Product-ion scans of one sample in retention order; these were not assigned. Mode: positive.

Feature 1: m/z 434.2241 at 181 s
strong (>30%): 87.0440 107.0497 123.0437 155.0711 183.0674 193.0857
medium (5-30%): 86.0949 95.0526 110.0694 120.0785 140.0464 159.0777 194.0910 269.0521

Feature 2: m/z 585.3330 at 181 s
strong (>30%): 229.1545
medium (5-30%): 70.0668 86.0955 126.0569 143.1156 183.1503 209.0930 228.1324 230.1559 244.0912 299.0989 329.1833 343.1952 357.1776

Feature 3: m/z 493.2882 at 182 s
strong (>30%): 155.1180 229.2021 251.0718 265.0859
medium (5-30%): 98.0966 100.0759 110.0716 119.0492 169.1330 266.0883 322.1426 419.2001 464.2519 476.2551

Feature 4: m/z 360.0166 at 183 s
strong (>30%): 201.1246
medium (5-30%): 70.0645 86.0966 120.0807 129.1025 132.0802 132.1014 141.1033 156.0990 159.0887 184.0965 200.1415 202.1280 295.2044

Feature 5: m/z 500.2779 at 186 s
strong (>30%): 86.0970 258.1447 286.1384
medium (5-30%): 70.0649 116.0706 117.0714 129.1021 145.0596 173.0536 192.1006 215.1397 241.1180 273.1265 287.1440

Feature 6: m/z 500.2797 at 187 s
strong (>30%): 86.0966 258.1444 286.1407
medium (5-30%): 70.0654 72.0815 116.0711 145.0609 173.0551 215.1411 216.1383 241.1187 259.1532 287.1421 357.2109

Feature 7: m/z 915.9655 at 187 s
strong (>30%): 369.2139 486.2201 487.2229
medium (5-30%): 365.2174 488.2472 779.3909 780.3936 910.1310 912.4354 912.9454 913.4224
weak (<5%): 341.2209 345.0115 488.2219

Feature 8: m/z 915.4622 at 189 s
strong (>30%): 486.2216
medium (5-30%): 204.0886 365.2172 369.2150 370.2146 487.2194 779.3829 780.3990 912.4420 912.9485
weak (<5%): 366.2209 644.0146 781.3986 897.3367

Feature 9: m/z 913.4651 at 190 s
strong (>30%): 486.2188
medium (5-30%): 365.2195 366.2193 369.2085 487.2240 779.3951 780.4049
weak (<5%): 217.1163 337.2236 353.1764 367.2228 468.2073 488.2365 913.4563

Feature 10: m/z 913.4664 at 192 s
strong (>30%): 486.2188
medium (5-30%): 365.2157 369.2174 472.2829 487.2273 488.2342 779.3937 780.3922
weak (<5%): 345.1550 353.1746 466.2639 792.7820 815.8282 911.4290

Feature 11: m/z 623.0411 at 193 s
strong (>30%): 477.9885 540.0070 558.0179
medium (5-30%): 331.9498 393.9710 413.9762 415.9731 455.9883 475.9936 541.0106

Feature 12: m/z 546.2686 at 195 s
strong (>30%): 535.7585 536.2628
medium (5-30%): 86.0971 120.0796 181.0602 187.1503 191.0501 199.0698 229.1542 312.1570 320.0834 433.1756 536.7601 537.2705

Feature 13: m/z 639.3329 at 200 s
strong (>30%): 116.0712 263.1390 279.1343 293.1507 295.1646 313.1777 323.1596 341.1702 470.2311
medium (5-30%): 120.0822 251.1386 264.1447 331.1837 440.2208

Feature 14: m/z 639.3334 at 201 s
strong (>30%): 116.0696 263.1387 265.1531 279.1341 293.1514 295.1660 313.1769 323.1606 331.1877 341.1686 440.2197
medium (5-30%): 249.1255 251.1425 359.1812

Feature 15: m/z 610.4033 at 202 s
strong (>30%): 592.3849 593.3853
medium (5-30%): 70.0671 116.0718 403.2174 594.3794
weak (<5%): 127.0855 128.0730 141.1012 229.1535 296.1604 326.2057 429.2002 524.1828

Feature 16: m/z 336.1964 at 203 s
strong (>30%): 120.0814
medium (5-30%): 84.0813 86.0969 121.0842 123.0450 131.0493 151.0384 161.0094 161.0646 163.0304 166.0873 189.0248 197.0578 205.0685

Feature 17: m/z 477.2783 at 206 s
strong (>30%): 116.0709 120.0809 187.1440
medium (5-30%): 70.0633 74.0601 86.0952 101.0724 121.0851 137.0603 180.1032 188.1467 215.1385 263.1413 264.1472

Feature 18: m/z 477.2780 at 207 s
strong (>30%): 116.0715 120.0806 187.1449
medium (5-30%): 70.0663 86.0975 117.0731 121.0839 188.1464 208.1010 215.1370 251.0925 263.1387
weak (<5%): 124.0754 407.2248

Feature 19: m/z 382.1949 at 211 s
strong (>30%): 93.0710 107.0488 120.0153 120.0824 133.0637 137.0628 180.1379 217.0995 226.0455 260.1323 331.2195 334.9253 379.6851 379.7215

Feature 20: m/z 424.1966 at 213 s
strong (>30%): 180.1021
medium (5-30%): 124.0752 181.1063 303.1699
weak (<5%): 120.0804 125.0782 138.0925

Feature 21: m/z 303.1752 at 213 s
strong (>30%): 121.0882 180.1016
medium (5-30%): 81.0340 96.0436 96.0817 106.0635 108.0803 120.0817 122.0904 124.0779 138.0913 181.0411 181.1066 212.8648

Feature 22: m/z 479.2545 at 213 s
strong (>30%): 479.2497
medium (5-30%): 89.0582 171.1111 180.1034 211.1418 215.1420 248.1451 269.1454 297.1361 303.1689 310.1040 462.4029 476.2383 476.7430

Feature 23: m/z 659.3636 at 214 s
strong (>30%): 229.1561 333.1385
medium (5-30%): 175.0712 228.0962 246.1088 286.1411 303.1701 315.1312 334.1450 493.2879 493.7943 494.2885 531.2385 659.3583

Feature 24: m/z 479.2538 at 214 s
strong (>30%): 180.1037 215.1389 303.1701 319.1637 352.0954 462.2198 476.2472 477.2264
medium (5-30%): 191.0671 211.1402 223.1075 354.1654 356.0741 393.2219

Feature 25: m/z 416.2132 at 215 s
strong (>30%): 121.0288 165.0549 207.0655 251.0912
medium (5-30%): 73.0291 107.0493 166.0582 192.0412 208.0681 211.0754 239.0705 252.0951 357.1320 358.1380

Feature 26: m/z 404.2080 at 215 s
strong (>30%): 166.0803 180.1011 187.0908 261.1240 279.1404 331.8029 349.1725 401.1969 401.6940 402.1856
medium (5-30%): 134.0997 218.1179 275.1530 288.1007

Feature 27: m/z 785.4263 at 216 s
strong (>30%): 136.0754 303.1773 459.2108
medium (5-30%): 182.0878 204.0845 460.2104 641.0615

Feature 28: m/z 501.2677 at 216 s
strong (>30%): 501.2602
medium (5-30%): 86.0972 130.0608 133.0839 215.1376 229.1560 270.1798 498.2497 498.7508 499.2569
weak (<5%): 70.0652 180.1023 381.1433 476.2379

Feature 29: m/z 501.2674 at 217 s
strong (>30%): 86.0965 180.1032 201.1200 270.1852 381.1440 498.2525 498.7576 499.2441
medium (5-30%): 229.1207 259.1074 263.1415 355.1191 416.9240 499.1695

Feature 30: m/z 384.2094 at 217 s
strong (>30%): 384.2053
medium (5-30%): 120.0800 124.0759 180.1007 235.0627 255.1161 258.1381 260.1303 261.1284 331.0907 338.1841 347.0967 381.2582 381.7016

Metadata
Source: Homo sapiens
Acquired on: maXis
Preparation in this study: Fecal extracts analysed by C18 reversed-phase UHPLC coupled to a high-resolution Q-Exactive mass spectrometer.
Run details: material: feces; clinical group: ulcerative colitis
Title: IBD Severity Part 2 Human Samples
